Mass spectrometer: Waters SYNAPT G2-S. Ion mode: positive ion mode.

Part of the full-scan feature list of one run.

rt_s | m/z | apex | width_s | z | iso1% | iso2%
219 | 303.070 | 4.7e3 | 13 | 1 | 11 | 3
221 | 148.133 | 7.0e3 | 3 | - | - | -
223 | 104.107 | 2.8e4 | 4 | 1 | 7 | -
224 | 501.064 | 4.5e3 | 19 | 1 | 15 | -
224 | 376.050 | 4.2e3 | 19 | 1 | 8 | -
224 | 251.036 | 4.1e3 | 21 | 1 | 7 | 9
225 | 195.113 | 3.6e4 | 5 | 1 | 11 | -
225 | 116.107 | 3.3e3 | 5 | - | - | -
225 | 626.078 | 3.0e3 | 19 | 1 | 20 | 34
226 | 126.022 | 1.4e4 | 37 | - | - | -
228 | 204.149 | 7.6e3 | 4 | 1 | 19 | -
229 | 176.164 | 1.5e4 | 4 | 1 | 10 | -
229 | 126.091 | 1.3e4 | 6 | 1 | 8 | -
233 | 209.128 | 3.5e3 | 4 | - | - | -
235 | 137.071 | 2.3e5 | 4 | 1 | 6 | -
237 | 140.070 | 3.9e4 | 8 | 1 | 7 | 1
238 | 360.362 | 3.2e3 | 28 | - | - | -
239 | 211.107 | 3.7e3 | 4 | - | - | -
241 | 132.102 | 2.1e4 | 6 | 1 | 8 | -
241 | 158.117 | 3.7e3 | 23 | 1 | 13 | -
242 | 142.123 | 1.3e4 | 6 | 1 | 10 | -
242 | 254.160 | 2.6e3 | 6 | 1 | 15 | -
246 | 260.149 | 3.7e3 | 4 | 1 | 15 | -
247 | 138.055 | 3.2e5 | 12 | 1 | 5 | -
247 | 332.330 | 1.1e4 | 29 | 1 | 28 | -
247 | 304.299 | 2.9e3 | 28 | - | - | -
249 | 229.154 | 1.6e4 | 7 | 1 | 13 | -
249 | 204.123 | 3.7e3 | 9 | - | - | -
249 | 239.139 | 2.5e3 | 7 | 1 | 10 | -
250 | 160.097 | 7.5e3 | 12 | 1 | 11 | -
251 | 230.186 | 6.3e3 | 5 | 1 | 13 | -
252 | 109.076 | 6.9e3 | 4 | - | - | -
252 | 176.010 | 4.9e3 | 5 | - | - | -
252 | 126.102 | 3.6e3 | 4 | - | - | -
252 | 132.021 | 3.1e3 | 4 | - | - | -
253 | 364.903 | 1.4e4 | 5 | 1 | 7 | 30
253 | 182.057 | 3.1e3 | 5 | - | - | -
254 | 225.970 | 3.9e3 | 6 | 1 | 12 | 20
254 | 378.981 | 3.7e3 | 9 | 1 | 14 | -
254 | 198.052 | 2.7e3 | 7 | 1 | 11 | -
255 | 201.933 | 3.2e4 | 9 | - | - | -
255 | 756.809 | 5.8e3 | 5 | 1 | 14 | 63
255 | 203.931 | 5.0e3 | 9 | - | - | -
255 | 560.856 | 2.6e3 | 6 | 1 | 19 | 50
255 | 658.833 | 2.5e3 | 5 | - | - | -
256 | 299.910 | 1.3e4 | 14 | 1 | 5 | 25
256 | 497.861 | 4.8e3 | 19 | - | - | -
257 | 593.839 | 1.8e4 | 19 | 1 | 9 | 46
257 | 495.863 | 1.3e4 | 19 | - | - | -
257 | 397.886 | 1.0e4 | 15 | 1 | 7 | -
257 | 267.110 | 3.5e3 | 8 | 1 | 12 | 8
258 | 691.816 | 3.1e4 | 19 | 1 | 12 | 52
258 | 695.813 | 3.6e3 | 19 | 1 | 16 | -
258 | 789.793 | 3.4e3 | 15 | 1 | 15 | 63
261 | 122.071 | 5.5e3 | 5 | - | - | -
261 | 144.047 | 4.8e3 | 5 | 1 | 10 | -
264 | 136.940 | 1.5e5 | 16 | 1 | 2 | 11
265 | 725.802 | 4.0e3 | 13 | - | - | -
267 | 336.890 | 5.8e3 | 15 | 1 | 7 | 6
268 | 626.823 | 2.8e5 | 14 | 1 | 10 | 47
268 | 234.917 | 1.7e5 | 15 | 1 | 3 | 17
268 | 430.870 | 9.3e4 | 14 | 1 | 7 | 33
268 | 724.799 | 3.1e4 | 14 | - | - | -
268 | 630.820 | 2.3e4 | 14 | 1 | 12 | 10
268 | 532.843 | 1.9e4 | 14 | 1 | 11 | 9
268 | 826.774 | 8.6e3 | 12 | 1 | 18 | 20
269 | 528.846 | 3.4e5 | 14 | 1 | 8 | 40
269 | 332.894 | 2.8e5 | 14 | 1 | 4 | 25
269 | 822.777 | 5.1e4 | 14 | 1 | 13 | 70
269 | 726.798 | 1.7e4 | 14 | 1 | 15 | 25
269 | 434.867 | 3.7e3 | 14 | - | - | -
272 | 756.810 | 9.8e3 | 4 | - | - | -
272 | 758.808 | 5.6e3 | 3 | - | - | -
272 | 399.885 | 3.7e3 | 5 | - | - | -
272 | 658.832 | 3.7e3 | 5 | - | - | -
273 | 201.934 | 4.3e4 | 6 | 1 | 3 | 16
273 | 560.857 | 4.5e3 | 5 | - | - | -
273 | 625.850 | 3.2e3 | 4 | - | - | -
273 | 205.998 | 2.9e3 | 7 | - | - | -
273 | 462.880 | 2.8e3 | 5 | - | - | -
274 | 364.903 | 2.7e4 | 7 | 1 | 5 | 28
274 | 527.873 | 7.0e3 | 7 | 1 | 8 | 36
276 | 690.843 | 4.9e3 | 7 | 1 | 11 | 64
278 | 204.123 | 1.1e4 | 8 | 1 | 10 | -
281 | 332.331 | 5.9e3 | 14 | 1 | 27 | -
281 | 229.154 | 3.5e3 | 8 | 1 | 17 | -
282 | 174.124 | 3.5e4 | 8 | 1 | 8 | 1
282 | 108.011 | 2.4e3 | 15 | - | - | -
283 | 126.022 | 1.3e4 | 14 | 1 | 4 | -
283 | 414.006 | 2.6e3 | 12 | 1 | 9 | 23
284 | 230.124 | 7.3e3 | 5 | - | - | -
284 | 188.103 | 3.0e3 | 5 | - | - | -
288 | 332.956 | 3.1e3 | 5 | - | - | -
289 | 185.960 | 5.6e3 | 4 | - | - | -
289 | 463.978 | 2.9e3 | 6 | 1 | 9 | -
290 | 174.050 | 1.0e4 | 5 | 1 | 9 | -
290 | 316.982 | 7.7e3 | 5 | 1 | 6 | 10
290 | 338.055 | 5.9e3 | 6 | 1 | 12 | -
290 | 233.051 | 3.2e3 | 7 | 1 | 14 | -
291 | 169.986 | 4.1e4 | 7 | 1 | 3 | 4
291 | 644.992 | 1.1e4 | 6 | 1 | 17 | 11
291 | 398.984 | 7.1e3 | 6 | 1 | 10 | 9
291 | 562.989 | 5.0e3 | 5 | 1 | 11 | 11
291 | 808.998 | 4.2e3 | 6 | 1 | 27 | 17
291 | 480.987 | 4.1e3 | 5 | - | - | -
291 | 726.995 | 3.9e3 | 6 | 1 | 24 | -
291 | 584.063 | 3.7e3 | 5 | - | - | -
291 | 595.973 | 3.2e3 | 6 | 1 | 14 | 20
292 | 579.999 | 5.6e4 | 6 | 1 | 13 | 6
292 | 333.991 | 4.2e4 | 6 | 1 | 6 | 5
292 | 497.996 | 2.4e4 | 6 | 1 | 10 | 6
292 | 826.008 | 2.3e4 | 6 | 1 | 20 | 8
292 | 662.002 | 2.0e4 | 6 | 1 | 17 | 5
292 | 744.005 | 1.9e4 | 6 | 1 | 17 | 8
292 | 251.988 | 1.8e4 | 6 | 1 | 5 | 4
292 | 415.994 | 8.4e3 | 7 | 1 | 10 | -
293 | 834.513 | 3.1e3 | 6 | 2 | 54 | -
293 | 450.169 | 2.5e3 | 7 | - | - | -
293 | 428.188 | 2.4e3 | 6 | 1 | 22 | -
295 | 515.006 | 2.8e5 | 10 | 1 | 10 | 2
295 | 268.998 | 2.5e5 | 10 | 1 | 5 | 1
295 | 433.003 | 2.2e5 | 10 | 1 | 8 | 2
295 | 186.995 | 2.0e5 | 10 | 1 | 3 | 1
295 | 843.018 | 1.7e5 | 7 | 1 | 17 | 3
295 | 104.992 | 1.5e5 | 11 | 1 | 1 | -
295 | 679.011 | 1.4e5 | 9 | 1 | 12 | 3
295 | 761.014 | 1.4e5 | 7 | 1 | 14 | 4
295 | 597.008 | 1.2e5 | 9 | 1 | 11 | 3
295 | 351.000 | 2.5e4 | 10 | 1 | 8 | 2
295 | 802.015 | 5.9e3 | 7 | 1 | 20 | -
295 | 802.516 | 2.8e3 | 7 | 1 | 28 | -
296 | 843.519 | 4.0e3 | 7 | - | - | -
297 | 776.988 | 2.8e3 | 17 | 1 | 23 | 12
300 | 192.024 | 2.9e3 | 4 | - | - | -
301 | 694.985 | 3.0e3 | 17 | 1 | 23 | 17
301 | 784.975 | 2.9e3 | 10 | 1 | 24 | -
301 | 612.983 | 2.7e3 | 18 | 1 | 18 | 10
301 | 702.972 | 2.5e3 | 11 | 1 | 15 | -
302 | 284.972 | 5.0e3 | 18 | - | - | -
302 | 530.980 | 4.9e3 | 17 | 1 | 15 | -
303 | 448.977 | 4.3e3 | 17 | - | - | -
303 | 202.969 | 2.8e3 | 18 | - | - | -
305 | 321.115 | 3.9e3 | 7 | 1 | 14 | -
306 | 233.051 | 3.6e3 | 12 | - | - | -
307 | 277.089 | 8.5e3 | 8 | 1 | 12 | 5
308 | 347.034 | 2.6e4 | 6 | 1 | 13 | 3
308 | 187.045 | 3.4e3 | 9 | - | - | -
309 | 325.052 | 2.3e4 | 6 | 1 | 12 | 2
309 | 127.039 | 2.1e4 | 6 | 1 | 6 | -
309 | 363.008 | 1.2e4 | 6 | 1 | 11 | 5
309 | 149.021 | 6.9e3 | 6 | - | - | -
309 | 303.070 | 3.9e3 | 5 | 1 | 20 | -
309 | 341.026 | 2.4e3 | 6 | - | - | -
310 | 165.063 | 8.4e3 | 12 | 1 | 8 | -
310 | 382.050 | 2.4e3 | 14 | 1 | 20 | -
312 | 360.068 | 3.2e3 | 15 | - | - | -
314 | 285.155 | 2.6e3 | 7 | 1 | 19 | -
316 | 311.159 | 1.1e4 | 5 | 1 | 16 | -
317 | 270.181 | 4.3e3 | 7 | 1 | 17 | -
317 | 255.133 | 4.0e3 | 11 | 1 | 19 | -
317 | 240.122 | 3.7e3 | 6 | 1 | 16 | -
318 | 293.121 | 2.4e3 | 9 | 1 | 13 | -
319 | 211.068 | 7.0e3 | 6 | 1 | 11 | -
319 | 272.143 | 2.7e3 | 8 | 1 | 20 | -
321 | 241.154 | 6.7e3 | 26 | 1 | 16 | -
321 | 245.160 | 4.9e3 | 11 | 1 | 13 | -
325 | 198.087 | 4.0e3 | 6 | 1 | 9 | -
326 | 143.081 | 1.3e5 | 13 | 1 | 5 | 1
326 | 101.071 | 2.6e3 | 13 | - | - | -
329 | 229.154 | 1.2e4 | 33 | - | - | -
329 | 160.108 | 4.9e3 | 17 | 1 | 11 | -
329 | 215.139 | 2.7e3 | 21 | 1 | 16 | -
331 | 207.113 | 1.9e4 | 16 | 1 | 13 | -
331 | 281.149 | 3.8e3 | 7 | 1 | 16 | -
332 | 338.086 | 5.7e4 | 5 | 1 | 13 | 2
332 | 162.055 | 2.2e4 | 5 | 1 | 11 | -
332 | 360.068 | 4.0e3 | 6 | 1 | 15 | -
332 | 376.041 | 3.2e3 | 6 | 1 | 21 | -
332 | 184.037 | 2.7e3 | 6 | 1 | 13 | -
334 | 223.107 | 3.5e3 | 18 | 1 | 19 | -
337 | 271.139 | 2.5e4 | 7 | 1 | 11 | 1
347 | 325.088 | 2.6e3 | 6 | - | - | -
350 | 168.051 | 2.8e3 | 15 | 1 | 6 | -
351 | 162.112 | 2.3e5 | 23 | 1 | 6 | 1
351 | 103.039 | 1.3e4 | 24 | 1 | 5 | 1
351 | 102.091 | 3.6e3 | 24 | - | - | -
352 | 132.077 | 5.7e4 | 20 | 1 | 5 | 1
360 | 170.092 | 4.9e3 | 22 | - | - | -
360 | 241.154 | 4.7e3 | 33 | 1 | 20 | -
361 | 124.087 | 6.3e3 | 13 | - | - | -
361 | 290.149 | 2.4e3 | 8 | 1 | 25 | -
363 | 190.143 | 2.6e3 | 9 | 1 | 9 | -
364 | 144.102 | 4.0e3 | 8 | 1 | 11 | -
365 | 190.118 | 3.4e3 | 11 | - | - | -
366 | 189.087 | 2.5e3 | 6 | - | - | -
368 | 146.092 | 2.9e4 | 15 | 1 | 7 | -
369 | 297.143 | 7.6e5 | 10 | 1 | 13 | 1
369 | 192.102 | 1.2e4 | 17 | 1 | 12 | -
369 | 253.154 | 5.5e3 | 9 | 1 | 15 | -
369 | 255.133 | 4.6e3 | 17 | 1 | 19 | -
369 | 210.112 | 3.3e3 | 19 | - | - | -
370 | 381.078 | 1.8e4 | 18 | 1 | 14 | -
370 | 129.066 | 2.6e3 | 16 | 1 | 11 | -
371 | 365.104 | 2.9e4 | 19 | 1 | 12 | -
373 | 127.039 | 3.8e3 | 17 | 1 | 8 | -
373 | 145.049 | 3.5e3 | 18 | 1 | 8 | -
374 | 176.103 | 8.4e3 | 8 | 1 | 8 | -
375 | 270.064 | 3.0e3 | 9 | - | - | -
378 | 229.154 | 7.5e4 | 7 | 1 | 10 | -
379 | 301.150 | 4.9e3 | 5 | 1 | 10 | -
380 | 226.107 | 1.1e4 | 7 | 1 | 15 | -
381 | 284.171 | 3.9e3 | 9 | 1 | 14 | -
385 | 160.108 | 4.1e3 | 15 | 1 | 10 | -
385 | 295.128 | 3.6e3 | 19 | - | - | -
386 | 217.129 | 2.5e4 | 17 | 1 | 10 | 2
386 | 231.170 | 1.9e4 | 11 | 1 | 13 | 1
387 | 127.050 | 4.6e3 | 6 | 1 | 7 | -
387 | 259.092 | 2.6e3 | 7 | 1 | 14 | -
390 | 171.113 | 3.1e3 | 14 | - | - | -
393 | 146.118 | 1.8e4 | 16 | 1 | 9 | -
393 | 350.101 | 3.4e3 | 10 | - | - | -
393 | 497.132 | 2.5e3 | 9 | - | - | -
396 | 176.128 | 6.1e3 | 8 | 1 | 11 | -
396 | 735.925 | 2.6e3 | 5 | 2 | 82 | -
397 | 130.050 | 2.4e3 | 16 | 1 | 10 | -
398 | 453.142 | 2.4e3 | 9 | 1 | 25 | -
402 | 101.060 | 8.2e3 | 18 | 1 | 5 | -
402 | 252.144 | 3.5e3 | 8 | - | - | -
402 | 362.216 | 3.2e3 | 7 | 1 | 18 | -
403 | 160.133 | 9.9e4 | 10 | 1 | 7 | 1
403 | 217.154 | 2.2e4 | 13 | 1 | 11 | -
405 | 259.164 | 4.6e3 | 11 | 1 | 13 | -
406 | 294.144 | 9.2e3 | 11 | 1 | 16 | -
406 | 145.049 | 5.3e3 | 18 | - | - | -
406 | 325.112 | 5.0e3 | 20 | - | - | -
406 | 163.060 | 3.6e3 | 27 | - | - | -
406 | 340.186 | 2.6e3 | 10 | 1 | 18 | -
407 | 281.149 | 8.8e3 | 8 | 1 | 19 | -
408 | 170.092 | 9.5e3 | 16 | 1 | 9 | -
408 | 288.227 | 5.1e3 | 15 | 1 | 17 | 4
409 | 203.139 | 2.8e3 | 20 | - | - | -
410 | 258.109 | 4.6e4 | 7 | 1 | 7 | 2
410 | 104.107 | 1.7e4 | 8 | 1 | 6 | -
413 | 274.091 | 3.0e3 | 20 | 1 | 18 | -
414 | 189.123 | 5.4e3 | 21 | - | - | -
414 | 129.102 | 2.5e3 | 22 | - | - | -
415 | 267.201 | 1.0e4 | 6 | - | - | -
418 | 168.076 | 3.9e3 | 11 | 1 | 11 | -
419 | 316.175 | 2.9e3 | 8 | 1 | 19 | -
420 | 365.104 | 1.4e4 | 25 | 1 | 14 | -
420 | 381.078 | 1.1e4 | 21 | 1 | 12 | 9
421 | 266.159 | 6.4e3 | 19 | - | - | -
421 | 311.159 | 2.5e3 | 8 | 1 | 28 | -
422 | 342.154 | 4.9e3 | 12 | 1 | 21 | 4
425 | 223.144 | 2.8e3 | 19 | - | - | -
426 | 267.133 | 1.7e6 | 18 | 1 | 12 | 1
426 | 130.086 | 6.6e3 | 22 | - | - | -
426 | 172.097 | 6.4e3 | 18 | 1 | 10 | -
426 | 318.190 | 5.7e3 | 6 | 1 | 16 | 6
426 | 126.091 | 4.2e3 | 18 | 1 | 9 | -
426 | 225.123 | 3.1e3 | 18 | - | - | -
434 | 262.128 | 3.6e3 | 7 | 1 | 14 | -
434 | 229.130 | 3.1e3 | 7 | - | - | -
435 | 182.081 | 2.4e4 | 6 | 1 | 10 | 1
437 | 679.384 | 5.3e3 | 6 | 2 | 55 | -
439 | 304.175 | 4.9e4 | 5 | 1 | 13 | 2
439 | 196.097 | 1.8e4 | 7 | 1 | 11 | -
442 | 422.143 | 2.9e3 | 6 | 1 | 20 | -
443 | 392.133 | 1.0e4 | 5 | 1 | 19 | -
445 | 289.149 | 9.8e3 | 6 | - | - | -
445 | 132.065 | 2.5e3 | 32 | - | - | -
446 | 283.041 | 3.3e3 | 8 | - | - | -
448 | 229.118 | 2.2e4 | 32 | 1 | 12 | 2
448 | 248.112 | 1.6e4 | 20 | 1 | 12 | -
450 | 266.123 | 3.4e3 | 20 | - | - | -
452 | 382.075 | 1.9e4 | 6 | 1 | 19 | 3
452 | 206.045 | 9.2e3 | 6 | 1 | 11 | -
455 | 334.185 | 8.1e3 | 6 | 1 | 15 | 4
455 | 291.161 | 4.5e3 | 8 | - | - | -
457 | 286.139 | 1.5e4 | 27 | 1 | 14 | -
458 | 256.081 | 2.5e3 | 7 | 1 | 14 | -
459 | 189.087 | 3.7e3 | 26 | 1 | 13 | -
460 | 130.050 | 3.7e3 | 6 | 1 | 6 | -
460 | 332.170 | 2.8e3 | 7 | - | - | -
460 | 212.052 | 2.6e3 | 6 | - | - | -
462 | 284.043 | 7.6e3 | 6 | 1 | 8 | 5
462 | 266.032 | 3.3e3 | 6 | 1 | 10 | 9
462 | 302.053 | 2.7e3 | 6 | 1 | 16 | -
464 | 413.237 | 3.1e3 | 5 | 1 | 17 | -
465 | 290.159 | 5.8e4 | 6 | 1 | 14 | 2
465 | 241.129 | 1.7e4 | 8 | 1 | 12 | -
465 | 437.237 | 2.8e3 | 6 | 1 | 22 | -
467 | 314.122 | 8.2e3 | 16 | 1 | 20 | 5
467 | 121.065 | 3.0e3 | 17 | - | - | -
467 | 138.091 | 2.6e3 | 16 | 1 | 11 | -
468 | 343.160 | 3.2e3 | 20 | 1 | 19 | -
471 | 255.133 | 5.2e4 | 9 | 1 | 11 | 2
471 | 210.112 | 4.7e3 | 14 | 1 | 17 | -
471 | 124.087 | 2.6e3 | 48 | 1 | 8 | -
472 | 175.071 | 5.8e3 | 7 | - | - | -
472 | 157.060 | 2.7e3 | 7 | 1 | 7 | -
474 | 276.143 | 7.7e4 | 5 | 1 | 11 | 1
475 | 262.128 | 2.7e4 | 5 | 1 | 10 | -
475 | 356.133 | 4.9e3 | 12 | 1 | 21 | -
476 | 227.113 | 5.0e3 | 12 | 1 | 12 | -
476 | 210.087 | 2.7e3 | 8 | - | - | -
477 | 334.185 | 5.5e3 | 6 | 1 | 17 | -
477 | 259.140 | 2.8e3 | 10 | 1 | 14 | -
478 | 325.112 | 2.7e3 | 14 | 1 | 17 | 8
478 | 527.156 | 2.5e3 | 11 | 1 | 21 | -
479 | 252.072 | 4.0e3 | 5 | - | - | -
480 | 176.066 | 5.5e3 | 6 | 1 | 7 | -
481 | 178.071 | 5.1e3 | 7 | 1 | 7 | -
481 | 114.055 | 3.6e3 | 6 | - | - | -
481 | 270.063 | 2.9e3 | 18 | - | - | -
481 | 160.060 | 2.9e3 | 7 | - | - | -
482 | 453.123 | 3.7e4 | 13 | 1 | 21 | -
482 | 259.128 | 1.6e4 | 7 | 1 | 13 | -
482 | 213.123 | 8.4e3 | 7 | 1 | 12 | -
483 | 277.092 | 5.6e3 | 13 | 1 | 9 | -
484 | 297.144 | 1.6e5 | 40 | 1 | 11 | 1
484 | 183.065 | 2.6e3 | 6 | - | - | -
484 | 165.054 | 2.4e3 | 6 | - | - | -
486 | 226.107 | 7.6e3 | 42 | - | - | -
487 | 283.128 | 2.5e3 | 8 | 1 | 15 | -
488 | 303.154 | 4.8e3 | 6 | - | - | -
489 | 473.175 | 4.0e3 | 6 | 1 | 31 | 7
490 | 306.154 | 9.0e3 | 5 | 1 | 13 | -
490 | 177.039 | 3.1e3 | 5 | - | - | -
491 | 348.069 | 6.4e3 | 5 | 1 | 11 | -
491 | 384.114 | 3.7e3 | 4 | 1 | 19 | -
494 | 178.950 | 3.8e3 | 9 | - | - | -
494 | 205.082 | 2.6e3 | 7 | 1 | 6 | -
495 | 467.248 | 2.1e4 | 7 | 1 | 20 | 4
495 | 365.173 | 2.0e4 | 9 | 1 | 17 | 5
496 | 350.179 | 4.5e3 | 5 | 1 | 16 | -
498 | 261.144 | 2.7e4 | 5 | 1 | 12 | -
498 | 543.129 | 3.8e3 | 15 | - | - | -
500 | 298.051 | 7.0e3 | 12 | 1 | 10 | 9
502 | 245.112 | 6.9e3 | 6 | 1 | 13 | -
502 | 351.157 | 5.8e3 | 10 | 1 | 19 | 8
502 | 254.102 | 3.2e3 | 38 | - | - | -
504 | 473.175 | 1.8e4 | 4 | 1 | 21 | 5
504 | 527.156 | 4.0e3 | 15 | 1 | 28 | 6
505 | 274.103 | 4.3e3 | 6 | 1 | 9 | -
505 | 319.149 | 4.2e3 | 4 | 1 | 15 | -
505 | 278.122 | 2.4e3 | 6 | 1 | 12 | -
506 | 332.155 | 3.5e3 | 6 | 1 | 17 | -
507 | 248.112 | 1.1e4 | 7 | 1 | 12 | -
507 | 325.112 | 6.6e3 | 24 | 1 | 16 | 5
507 | 191.066 | 6.0e3 | 11 | 1 | 13 | -
507 | 695.232 | 3.7e3 | 10 | 1 | 22 | 10
507 | 145.060 | 3.6e3 | 5 | 1 | 7 | -
507 | 163.060 | 3.4e3 | 19 | 1 | 10 | -
513 | 707.993 | 1.5e4 | 8 | 1 | 25 | 27
513 | 593.000 | 1.1e4 | 9 | 1 | 21 | 22
513 | 822.987 | 8.8e3 | 9 | 1 | 32 | 35
513 | 248.021 | 6.3e3 | 9 | - | - | -
513 | 478.007 | 5.9e3 | 8 | - | - | -
513 | 363.014 | 4.6e3 | 9 | - | - | -
513 | 535.503 | 3.0e3 | 7 | 1 | 55 | -
514 | 765.489 | 3.3e3 | 7 | 1 | 74 | -
514 | 650.497 | 3.2e3 | 7 | - | - | -
514 | 133.028 | 2.6e3 | 9 | - | - | -
516 | 332.155 | 3.5e3 | 6 | - | - | -
521 | 241.030 | 5.6e3 | 8 | 1 | 9 | 8
526 | 309.164 | 4.9e3 | 11 | 1 | 15 | 3
526 | 291.154 | 3.4e3 | 10 | 1 | 19 | -
532 | 203.150 | 3.9e4 | 14 | 1 | 9 | 1
534 | 295.149 | 4.1e3 | 11 | 1 | 10 | -
534 | 116.070 | 2.4e3 | 15 | 1 | 7 | -
535 | 333.139 | 1.9e4 | 5 | 1 | 14 | 3
536 | 353.111 | 5.3e3 | 6 | 1 | 8 | -
536 | 412.121 | 2.6e3 | 4 | - | - | -
539 | 239.138 | 2.5e3 | 15 | 1 | 11 | -
540 | 225.123 | 6.9e4 | 8 | 1 | 10 | 1
541 | 130.086 | 2.8e4 | 10 | 1 | 7 | -
543 | 319.160 | 2.5e3 | 16 | - | - | -
544 | 250.093 | 4.2e3 | 13 | 1 | 12 | -
545 | 428.174 | 3.8e3 | 7 | 1 | 17 | 3
545 | 399.143 | 3.3e3 | 11 | 1 | 21 | 8
545 | 247.139 | 2.5e3 | 15 | - | - | -
548 | 152.056 | 4.3e3 | 6 | - | - | -
548 | 219.134 | 2.6e3 | 14 | 1 | 14 | -
550 | 180.088 | 2.4e3 | 5 | - | - | -
553 | 837.295 | 4.6e3 | 7 | 1 | 20 | 12
553 | 348.139 | 2.8e3 | 4 | - | - | -
558 | 309.165 | 6.1e3 | 18 | 1 | 14 | -
558 | 291.154 | 4.4e3 | 16 | - | - | -
565 | 297.144 | 8.4e4 | 13 | 1 | 14 | 2
565 | 254.102 | 4.5e3 | 26 | 1 | 16 | -
565 | 226.107 | 4.5e3 | 43 | - | - | -
566 | 262.139 | 6.6e3 | 8 | 1 | 13 | -
566 | 534.097 | 2.4e3 | 5 | 1 | 17 | 12
567 | 469.104 | 1.3e4 | 5 | 1 | 20 | 11
567 | 242.161 | 3.1e3 | 8 | 1 | 17 | 24
575 | 423.007 | 1.1e4 | 7 | 1 | 12 | 3
575 | 404.996 | 4.1e3 | 7 | 1 | 12 | -
575 | 615.032 | 3.3e3 | 7 | 1 | 22 | -
575 | 829.030 | 3.2e3 | 8 | 1 | 44 | 25
